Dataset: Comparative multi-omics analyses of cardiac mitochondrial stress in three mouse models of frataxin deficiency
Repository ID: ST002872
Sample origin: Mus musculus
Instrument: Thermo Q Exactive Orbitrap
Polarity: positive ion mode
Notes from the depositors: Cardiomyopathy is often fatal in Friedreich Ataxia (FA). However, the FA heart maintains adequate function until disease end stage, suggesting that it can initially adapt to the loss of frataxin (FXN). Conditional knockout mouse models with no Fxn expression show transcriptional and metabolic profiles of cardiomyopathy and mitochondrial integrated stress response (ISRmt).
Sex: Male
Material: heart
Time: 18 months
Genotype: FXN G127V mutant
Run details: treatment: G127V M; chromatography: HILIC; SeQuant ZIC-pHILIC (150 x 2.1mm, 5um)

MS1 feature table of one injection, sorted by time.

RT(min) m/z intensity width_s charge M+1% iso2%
7.41 171.028 1.1e5 11 - - -
7.41 132.107 6.9e4 14 - - -
7.41 318.078 6.9e4 13 - - -
7.41 167.082 5.9e4 78 - - -
7.41 394.064 5.5e4 12 - - -
7.41 132.098 5.4e4 9 - - -
7.41 198.168 3.6e4 91 - - -
7.41 257.116 3.4e4 6 - - -
7.41 342.170 3.1e4 5 - - -
7.41 231.040 2.8e4 8 - - -
7.41 139.998 2.7e4 41 - - -
7.41 199.108 2.5e4 31 - - -
7.43 430.157 1.2e5 13 - - -
7.43 334.055 6.7e4 12 - - -
7.43 176.066 6.1e4 13 - - -
7.43 83.063 3.5e4 8 - - -
7.43 179.103 3.0e4 8 - - -
7.43 157.109 2.8e4 56 - - -
7.45 102.034 6.9e4 6 - - -
7.45 84.081 6.5e4 94 - - -
7.45 144.077 5.0e4 13 - - -
7.45 128.082 4.5e4 77 - - -
7.45 114.070 3.6e4 39 - - -
7.45 236.075 3.4e4 9 - - -
7.45 134.106 3.3e4 10 - - -
7.45 134.071 3.2e4 76 - - -
7.45 103.131 3.0e4 81 - - -
7.45 189.066 2.9e4 20 - - -
7.45 113.035 2.6e4 28 - - -
7.48 212.128 1.5e5 22 - - -
7.48 227.139 5.6e4 46 - - -
7.48 164.071 5.3e4 10 - - -
7.48 108.081 5.2e4 33 - - -
7.48 166.098 4.8e4 86 - - -
7.48 212.105 4.7e4 13 - - -
7.48 325.019 3.3e4 19 - - -
7.48 221.021 2.7e4 14 - - -
7.48 212.986 2.6e4 14 - - -
7.48 222.066 2.6e4 31 - - -
7.48 224.980 2.5e4 14 - - -
7.50 294.155 2.4e5 23 1 14 -
7.50 185.065 8.7e4 21 - - -
7.50 379.994 6.7e4 18 - - -
7.50 178.087 3.3e4 19 - - -
7.50 100.051 2.5e4 9 - - -
7.52 128.954 1.4e5 55 - - -
7.52 128.107 9.2e4 103 - - -
7.52 162.076 6.2e4 15 - - -
7.52 197.009 4.4e4 22 - - -
7.52 220.971 3.5e4 39 - - -
7.52 208.025 3.4e4 36 - - -
7.52 265.052 2.6e4 51 - - -
7.54 217.097 1.9e5 16 - - -
7.54 339.018 1.3e5 52 1 14 -
7.54 171.077 9.5e4 18 - - -
7.54 276.144 8.8e4 25 - - -
7.54 297.007 6.6e4 36 - - -
7.54 254.996 5.2e4 36 - - -
7.54 404.994 3.7e4 14 - - -
7.54 340.997 3.6e4 19 - - -
7.54 307.063 3.6e4 50 - - -
7.54 288.031 3.5e4 19 - - -
7.54 302.974 3.0e4 17 - - -
7.54 266.006 2.9e4 19 - - -
7.54 145.072 2.9e4 12 - - -
7.54 198.011 2.8e4 66 - - -
7.54 337.984 2.6e4 14 - - -
7.54 322.990 2.4e4 12 - - -
7.56 364.017 8.8e4 19 - - -
7.56 297.991 5.7e4 40 - - -
7.56 338.968 4.2e4 28 - - -
7.56 249.001 2.7e4 13 - - -
7.56 282.014 2.6e4 12 - - -
7.56 316.137 2.5e4 10 - - -
7.58 262.982 2.2e5 19 - - -
7.58 247.004 1.8e5 18 - - -
7.58 239.019 1.2e5 42 - - -
7.58 322.006 6.1e4 18 - - -
7.58 304.008 5.5e4 24 - - -
7.58 344.985 4.0e4 13 - - -
7.58 420.971 3.6e4 10 - - -
7.58 373.322 2.9e4 28 - - -
7.58 182.093 2.8e4 45 - - -
7.58 346.951 2.6e4 6 - - -
7.61 223.042 4.0e4 36 - - -
7.61 193.002 3.0e4 72 - - -
7.61 211.996 3.0e4 12 - - -
7.61 197.961 2.4e4 17 - - -
7.63 186.995 3.9e4 45 - - -
7.63 130.123 3.2e4 66 - - -
7.63 207.124 2.7e4 51 - - -
7.63 263.137 2.6e4 13 - - -
7.65 174.113 4.0e4 28 - - -
7.65 367.016 3.9e4 10 - - -
7.65 225.196 3.1e4 97 - - -
7.67 144.081 1.1e5 26 - - -
7.67 230.140 9.6e4 82 - - -
7.67 250.054 9.2e4 15 - - -
7.67 307.008 5.7e4 9 - - -
7.67 291.030 5.2e4 14 - - -
